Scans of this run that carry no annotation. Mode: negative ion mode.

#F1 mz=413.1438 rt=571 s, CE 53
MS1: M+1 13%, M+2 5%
375.1722 : 1000
341.7241 : 234
305.0052 : 272
200.1411 : 277
196.2523 : 254
99.0579 : 237
98.0383 : 259
91.9927 : 874
74.0251 : 896
50.0762 : 172

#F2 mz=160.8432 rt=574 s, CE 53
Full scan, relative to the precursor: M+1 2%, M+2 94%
160.8435 : 1000
151.9079 : 9
71.0142 : 7
59.0714 : 6

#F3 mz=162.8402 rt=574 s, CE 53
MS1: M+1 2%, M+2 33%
162.8405 : 1000
140.1468 : 7
91.9894 : 12

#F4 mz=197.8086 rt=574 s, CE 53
197.8093 : 372
173.0230 : 36
162.8406 : 1000
160.8433 : 379
125.8424 : 33
123.8385 : 35
91.9935 : 45
69.0857 : 29

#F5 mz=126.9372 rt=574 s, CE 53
120.9133 : 140
91.9891 : 180
82.9465 : 1000
82.1013 : 159
73.0993 : 123

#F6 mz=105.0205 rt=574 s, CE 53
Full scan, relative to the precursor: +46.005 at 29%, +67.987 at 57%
105.0207 : 1000
91.9900 : 145
79.9996 : 120
79.0998 : 111
75.0091 : 277
72.9934 : 307
59.0138 : 421

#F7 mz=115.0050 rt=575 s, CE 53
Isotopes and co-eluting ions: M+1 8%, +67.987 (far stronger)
113.4603 : 753
88.1050 : 730
86.5824 : 837
86.1450 : 930
81.7344 : 739
77.9909 : 780
76.4574 : 691
71.0138 : 1000
52.5199 : 649

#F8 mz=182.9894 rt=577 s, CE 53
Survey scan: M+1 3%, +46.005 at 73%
112.9872 : 260
68.9958 : 1000

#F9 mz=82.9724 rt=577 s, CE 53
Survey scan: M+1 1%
69.6120 : 71
66.9592 : 1000
64.6709 : 84
63.2394 : 80
50.7931 : 71

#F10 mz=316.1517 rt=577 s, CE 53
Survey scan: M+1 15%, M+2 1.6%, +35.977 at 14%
316.1536 : 418
298.1428 : 217
281.1126 : 186
259.8692 : 127
113.0377 : 184
96.0465 : 213
91.9925 : 307
88.0413 : 1000
52.9348 : 111

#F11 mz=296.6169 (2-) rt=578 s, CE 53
512.2684 : 336
496.2740 : 114
296.6176 : 207
176.7735 : 100
161.4710 : 92
96.9612 : 836
86.7273 : 88
80.9656 : 626
79.9578 : 1000
72.5822 : 87
70.7950 : 75
66.7434 : 92
66.5110 : 90
52.1940 : 70

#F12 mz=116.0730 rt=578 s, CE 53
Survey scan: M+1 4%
116.0731 : 1000
114.4576 : 168
110.0904 : 158

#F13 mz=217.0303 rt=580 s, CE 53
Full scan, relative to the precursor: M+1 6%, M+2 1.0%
217.0311 : 741
164.2286 : 520
130.0885 : 1000
87.2787 : 504

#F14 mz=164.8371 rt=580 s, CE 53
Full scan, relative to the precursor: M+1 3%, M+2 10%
164.8373 : 1000
120.1211 : 58
97.3618 : 52
83.0123 : 46
64.5589 : 49
61.1234 : 50

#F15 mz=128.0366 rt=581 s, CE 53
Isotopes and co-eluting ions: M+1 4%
128.0369 : 1000
91.9905 : 171
72.1059 : 118
55.9638 : 89
51.9455 : 99

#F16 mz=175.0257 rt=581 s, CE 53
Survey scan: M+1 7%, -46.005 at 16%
175.0261 : 197
115.0050 : 338
91.9916 : 139
87.0096 : 1000
59.0138 : 298

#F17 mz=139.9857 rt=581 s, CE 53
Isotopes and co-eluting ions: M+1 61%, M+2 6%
139.9859 : 417
105.4023 : 107
95.9354 : 1000
91.9894 : 188
77.2243 : 90
76.7251 : 107
74.1329 : 90
72.1890 : 79
71.5187 : 90
51.3897 : 72

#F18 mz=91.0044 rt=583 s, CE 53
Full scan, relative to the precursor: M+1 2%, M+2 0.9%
88.8817 : 841
88.3306 : 858
82.2547 : 1000
59.4256 : 695
57.4006 : 700
56.7606 : 692

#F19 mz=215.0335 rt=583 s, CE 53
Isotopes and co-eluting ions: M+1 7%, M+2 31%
215.0340 : 950
173.1668 : 561
168.0968 : 602
91.9892 : 1000

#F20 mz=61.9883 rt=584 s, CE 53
61.9884 : 1000

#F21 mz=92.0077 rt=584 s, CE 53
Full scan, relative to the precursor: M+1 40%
87.1602 : 1000
69.6202 : 934
53.6495 : 983

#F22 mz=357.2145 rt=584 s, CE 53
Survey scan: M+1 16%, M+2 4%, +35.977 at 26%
357.2157 : 1000
242.1895 : 402
129.1049 : 645
127.0531 : 324
116.0731 : 394
91.9936 : 422
91.9886 : 466
78.9594 : 461
77.9758 : 252

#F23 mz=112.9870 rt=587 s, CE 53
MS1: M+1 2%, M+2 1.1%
112.9870 : 32
91.9911 : 25
68.9958 : 1000

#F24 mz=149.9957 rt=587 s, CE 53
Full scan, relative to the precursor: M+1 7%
149.9972 : 240
106.0063 : 172
91.9911 : 239
63.9624 : 1000
58.0300 : 175

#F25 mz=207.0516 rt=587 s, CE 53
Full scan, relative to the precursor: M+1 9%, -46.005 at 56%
172.6320 : 688
135.1668 : 744
120.7911 : 745
91.9924 : 1000
60.3387 : 640
59.0756 : 859

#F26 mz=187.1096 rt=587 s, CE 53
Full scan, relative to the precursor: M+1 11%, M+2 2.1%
187.1102 : 1000
163.4966 : 243
158.6645 : 232
148.5832 : 248
126.1806 : 264
110.3030 : 204
91.9892 : 824
88.0413 : 493

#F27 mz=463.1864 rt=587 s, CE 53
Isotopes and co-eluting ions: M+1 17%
463.1872 : 1000
409.4565 : 136
369.8792 : 170
247.9931 : 131
229.1015 : 236
114.1557 : 155
113.0373 : 271
112.0297 : 229
109.0188 : 138
98.0260 : 206
96.0099 : 332
91.9913 : 355
74.0250 : 560

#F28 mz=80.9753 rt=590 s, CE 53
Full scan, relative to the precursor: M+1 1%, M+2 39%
59.2673 : 780
55.8768 : 1000
55.5262 : 867
55.5093 : 789

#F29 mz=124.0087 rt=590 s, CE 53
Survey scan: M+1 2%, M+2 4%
124.0087 : 130
80.9657 : 1000
79.9578 : 383

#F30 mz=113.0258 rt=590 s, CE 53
91.9906 : 21
85.0303 : 58
68.9958 : 1000

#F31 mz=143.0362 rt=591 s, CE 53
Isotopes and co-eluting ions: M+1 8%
71.0142 : 1000
69.7296 : 652
66.4451 : 697

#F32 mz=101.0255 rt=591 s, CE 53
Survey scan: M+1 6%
91.9919 : 1000
68.9392 : 372
67.6615 : 467
65.1481 : 417

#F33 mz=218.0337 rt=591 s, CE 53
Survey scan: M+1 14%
216.2338 : 650
164.0317 : 653
91.9926 : 1000
91.0528 : 625
54.9484 : 520

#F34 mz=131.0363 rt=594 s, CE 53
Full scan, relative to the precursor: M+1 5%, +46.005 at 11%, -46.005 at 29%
92.9278 : 360
91.9905 : 1000
59.9295 : 330
50.9815 : 292

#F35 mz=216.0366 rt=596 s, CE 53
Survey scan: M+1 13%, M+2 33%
216.0375 : 273
132.3953 : 264
123.3680 : 234
91.9927 : 1000
53.6335 : 221

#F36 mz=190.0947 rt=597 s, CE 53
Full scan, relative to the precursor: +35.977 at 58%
190.0947 : 861
172.0713 : 1000
127.0787 : 586
78.0987 : 468
56.0443 : 507

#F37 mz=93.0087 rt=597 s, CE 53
93.0102 : 1000
83.2834 : 481
65.9988 : 512
57.5092 : 505

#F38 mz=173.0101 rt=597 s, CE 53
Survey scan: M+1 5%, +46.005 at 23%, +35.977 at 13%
138.1796 : 285
112.9896 : 1000
111.1419 : 280
91.9922 : 382
59.0138 : 331

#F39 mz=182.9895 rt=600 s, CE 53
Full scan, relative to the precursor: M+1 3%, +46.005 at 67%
112.9872 : 255
68.9959 : 1000

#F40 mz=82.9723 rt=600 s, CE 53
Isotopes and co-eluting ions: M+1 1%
70.3990 : 167
66.9593 : 1000
61.2789 : 180
51.7087 : 163

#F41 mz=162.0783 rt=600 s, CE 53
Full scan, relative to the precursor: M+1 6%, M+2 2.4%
91.9904 : 1000
86.5135 : 470
65.4102 : 427
56.3358 : 410

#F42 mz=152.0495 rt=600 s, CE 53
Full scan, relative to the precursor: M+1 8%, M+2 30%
149.0170 : 344
142.6343 : 386
115.1788 : 316
111.3557 : 339
98.1623 : 336
92.2583 : 338
91.9901 : 1000
81.7752 : 327
77.1490 : 316
58.7173 : 335
57.3263 : 335
52.4111 : 274

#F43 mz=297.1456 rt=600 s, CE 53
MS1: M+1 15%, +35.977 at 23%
180.0681 : 1000
163.0419 : 653
147.9581 : 209
119.0516 : 345
96.9610 : 755
93.0355 : 297
91.9921 : 255
80.9660 : 339
79.9578 : 827
72.0094 : 401
69.1021 : 212

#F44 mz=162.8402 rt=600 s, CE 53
162.8408 : 1000
104.7010 : 91
95.1339 : 86
63.6137 : 73
57.3951 : 75
56.8397 : 73
53.8324 : 67
53.2744 : 72

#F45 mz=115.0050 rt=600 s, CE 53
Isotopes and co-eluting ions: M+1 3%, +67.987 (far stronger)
91.9901 : 704
71.0141 : 1000
55.0446 : 374
51.9072 : 339

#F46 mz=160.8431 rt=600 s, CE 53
160.8435 : 1000
91.9907 : 178
85.0299 : 184
79.9024 : 91
71.0141 : 331
59.0140 : 106

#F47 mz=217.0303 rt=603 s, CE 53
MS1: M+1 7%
148.3789 : 815
91.9928 : 1000
61.3425 : 674
50.0573 : 686

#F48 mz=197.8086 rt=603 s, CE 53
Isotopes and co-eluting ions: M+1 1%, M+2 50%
197.8093 : 558
191.9753 : 55
162.8405 : 1000
160.8433 : 462
91.9932 : 95

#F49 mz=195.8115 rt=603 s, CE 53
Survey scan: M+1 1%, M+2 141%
195.8122 : 119
160.8435 : 1000
158.8478 : 23

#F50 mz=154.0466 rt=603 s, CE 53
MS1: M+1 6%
116.8595 : 654
91.9898 : 1000
87.0560 : 641
70.9052 : 506

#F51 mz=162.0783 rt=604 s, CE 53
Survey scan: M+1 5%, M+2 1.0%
123.2602 : 1000
95.2009 : 924
61.9634 : 842
59.9838 : 956
58.1196 : 860
57.7236 : 867

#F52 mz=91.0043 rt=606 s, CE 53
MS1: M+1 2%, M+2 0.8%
74.8908 : 1000
65.1046 : 942
56.0028 : 923
51.6401 : 875

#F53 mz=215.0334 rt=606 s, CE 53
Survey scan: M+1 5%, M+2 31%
103.0913 : 1000
79.9581 : 696
78.9504 : 663
59.0142 : 760

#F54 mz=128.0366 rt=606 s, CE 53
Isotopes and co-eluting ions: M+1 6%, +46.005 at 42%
128.0369 : 1000
115.8784 : 57
91.9897 : 72
73.9781 : 55

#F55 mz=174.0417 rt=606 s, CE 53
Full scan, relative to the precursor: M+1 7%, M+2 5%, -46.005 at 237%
174.0418 : 321
114.0211 : 1000
91.9901 : 303
86.0253 : 712

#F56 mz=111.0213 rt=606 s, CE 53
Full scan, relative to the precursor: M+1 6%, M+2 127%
111.0214 : 1000
91.9889 : 131
83.9612 : 139
82.8656 : 123

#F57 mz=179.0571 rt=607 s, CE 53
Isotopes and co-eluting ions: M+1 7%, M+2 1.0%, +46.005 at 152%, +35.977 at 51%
158.5626 : 630
104.1567 : 638
101.6360 : 675
97.6528 : 600
81.5066 : 653
78.9368 : 608
60.0173 : 954
59.8222 : 474
59.0139 : 1000

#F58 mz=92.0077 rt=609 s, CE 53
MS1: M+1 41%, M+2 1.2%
85.8142 : 941
85.0473 : 1000

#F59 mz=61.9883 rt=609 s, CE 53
61.9884 : 1000

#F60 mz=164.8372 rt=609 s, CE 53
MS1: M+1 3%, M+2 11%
164.8374 : 1000
95.0505 : 139
86.0152 : 115
72.0870 : 142

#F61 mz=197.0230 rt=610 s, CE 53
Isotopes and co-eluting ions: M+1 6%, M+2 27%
129.5561 : 583
102.1684 : 582
100.4728 : 503
91.9922 : 1000
91.1748 : 570
77.2134 : 517
70.1997 : 504
67.7098 : 581
61.9352 : 471
56.3178 : 452
53.8216 : 463

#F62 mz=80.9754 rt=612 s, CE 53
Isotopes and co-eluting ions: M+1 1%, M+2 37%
80.9756 : 1000
56.1693 : 728

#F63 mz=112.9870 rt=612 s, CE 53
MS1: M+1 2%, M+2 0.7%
112.9873 : 39
91.9913 : 20
85.0302 : 22
68.9959 : 1000

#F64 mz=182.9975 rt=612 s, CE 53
112.9871 : 289
101.0256 : 69
80.9656 : 71
68.9958 : 1000

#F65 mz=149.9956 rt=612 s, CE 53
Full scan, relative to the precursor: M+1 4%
149.9962 : 1000
99.6607 : 643
59.1374 : 525

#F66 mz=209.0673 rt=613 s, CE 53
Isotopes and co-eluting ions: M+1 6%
188.8539 : 938
178.4759 : 879
143.0002 : 1000
125.5006 : 866
91.9907 : 939

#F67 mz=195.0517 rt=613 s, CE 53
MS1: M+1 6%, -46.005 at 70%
187.7785 : 776
105.0344 : 673
91.9916 : 1000
71.0144 : 652
62.0213 : 612
60.0070 : 494
59.0138 : 808

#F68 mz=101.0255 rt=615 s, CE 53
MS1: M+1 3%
101.0256 : 1000
84.9521 : 159
57.0346 : 286

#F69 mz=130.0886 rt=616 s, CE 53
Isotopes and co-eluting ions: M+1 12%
130.0887 : 1000
110.5199 : 261
88.0412 : 364
58.5664 : 239

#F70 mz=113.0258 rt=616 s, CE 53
68.9958 : 1000

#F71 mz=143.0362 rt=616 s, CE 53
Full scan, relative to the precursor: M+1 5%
130.4039 : 1000
111.2485 : 995
103.5839 : 948
72.7761 : 917
71.0142 : 876

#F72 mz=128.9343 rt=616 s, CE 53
91.9916 : 281
84.9438 : 1000
74.0726 : 306

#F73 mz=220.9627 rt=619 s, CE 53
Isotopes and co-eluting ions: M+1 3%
154.1141 : 189
112.9867 : 257
68.9957 : 1000
62.8892 : 167
62.0204 : 170

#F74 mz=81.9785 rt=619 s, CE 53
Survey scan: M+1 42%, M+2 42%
75.3504 : 1000
69.8911 : 805
69.3336 : 812
69.2127 : 810
60.6990 : 795
57.2355 : 876

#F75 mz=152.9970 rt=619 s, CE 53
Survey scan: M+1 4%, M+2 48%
152.9973 : 221
126.9684 : 24
91.9939 : 53
91.9880 : 50
80.9658 : 26
78.9594 : 1000

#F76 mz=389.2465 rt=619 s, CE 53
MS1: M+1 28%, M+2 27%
351.9220 : 655
118.1197 : 540
91.9911 : 1000
88.0411 : 642
84.1027 : 482
72.9890 : 452

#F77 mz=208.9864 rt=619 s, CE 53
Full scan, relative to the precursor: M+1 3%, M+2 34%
143.0001 : 1000
140.9844 : 952
60.0435 : 896
50.9674 : 756

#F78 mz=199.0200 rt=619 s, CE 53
105.1999 : 619
91.9909 : 1000
55.8171 : 552
50.3980 : 621

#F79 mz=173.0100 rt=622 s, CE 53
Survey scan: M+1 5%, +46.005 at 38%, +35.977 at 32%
154.9487 : 770
142.9999 : 591
120.9121 : 319
116.0733 : 336
112.9898 : 1000
87.9161 : 292
71.0141 : 363

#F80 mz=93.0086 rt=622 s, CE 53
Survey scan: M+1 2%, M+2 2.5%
93.0102 : 1000
65.9984 : 440
65.0147 : 794

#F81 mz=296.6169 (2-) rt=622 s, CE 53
523.4764 : 148
512.2676 : 501
438.5822 : 149
377.4527 : 156
188.6241 : 150
125.6126 : 137
104.1623 : 137
96.9609 : 160
91.9937 : 167
91.9889 : 166
88.5710 : 124
80.9658 : 1000
79.9579 : 607
68.4408 : 116

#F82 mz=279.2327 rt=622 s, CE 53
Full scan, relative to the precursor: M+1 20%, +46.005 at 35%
279.2368 : 1000
161.7772 : 688
121.6289 : 700
114.7431 : 861
66.1689 : 806
65.5312 : 701
64.2816 : 698
58.5192 : 670
52.4051 : 722

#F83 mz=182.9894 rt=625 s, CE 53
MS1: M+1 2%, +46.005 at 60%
112.9871 : 247
68.9958 : 1000

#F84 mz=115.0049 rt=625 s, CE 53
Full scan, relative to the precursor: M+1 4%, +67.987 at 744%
96.2652 : 265
91.9907 : 411
71.0141 : 1000
67.4957 : 221
64.5722 : 207
60.1847 : 211
58.1267 : 214
55.2168 : 212

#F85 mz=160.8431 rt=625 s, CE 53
160.8434 : 1000
113.0260 : 156
95.0150 : 114
91.9925 : 97
85.0302 : 257
71.0142 : 296
54.0834 : 84

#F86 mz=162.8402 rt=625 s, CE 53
162.8404 : 1000
91.9918 : 159
90.8594 : 100
77.6249 : 99
74.6980 : 96
57.7106 : 87

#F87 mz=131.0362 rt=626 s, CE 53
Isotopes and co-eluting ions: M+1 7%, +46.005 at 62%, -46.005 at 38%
107.5512 : 1000
103.2170 : 837
92.6970 : 959
53.6918 : 792
51.8523 : 808
51.1877 : 823

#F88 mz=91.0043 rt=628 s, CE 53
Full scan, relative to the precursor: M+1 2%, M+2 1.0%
88.6440 : 972
77.6770 : 1000
61.5057 : 945

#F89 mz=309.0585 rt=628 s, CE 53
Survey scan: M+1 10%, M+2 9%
309.0570 : 271
171.0790 : 334
128.0368 : 1000
100.8673 : 138
92.9845 : 182
91.9939 : 164
91.9887 : 296

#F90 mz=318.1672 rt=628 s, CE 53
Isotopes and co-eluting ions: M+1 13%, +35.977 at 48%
318.1676 : 1000
220.8677 : 443
195.1397 : 663
162.8919 : 460
91.9928 : 583
86.0567 : 399
73.0408 : 507

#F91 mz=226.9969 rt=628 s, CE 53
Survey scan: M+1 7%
91.9893 : 611
85.0114 : 488
71.0142 : 1000
59.0137 : 730
53.9215 : 462

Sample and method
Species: Mus musculus
Instrument: Thermo Q Exactive Orbitrap
Preparation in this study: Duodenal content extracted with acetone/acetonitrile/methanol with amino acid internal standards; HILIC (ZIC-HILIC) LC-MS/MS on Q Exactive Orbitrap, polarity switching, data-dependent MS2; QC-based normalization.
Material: duodenum intestinal content
Sample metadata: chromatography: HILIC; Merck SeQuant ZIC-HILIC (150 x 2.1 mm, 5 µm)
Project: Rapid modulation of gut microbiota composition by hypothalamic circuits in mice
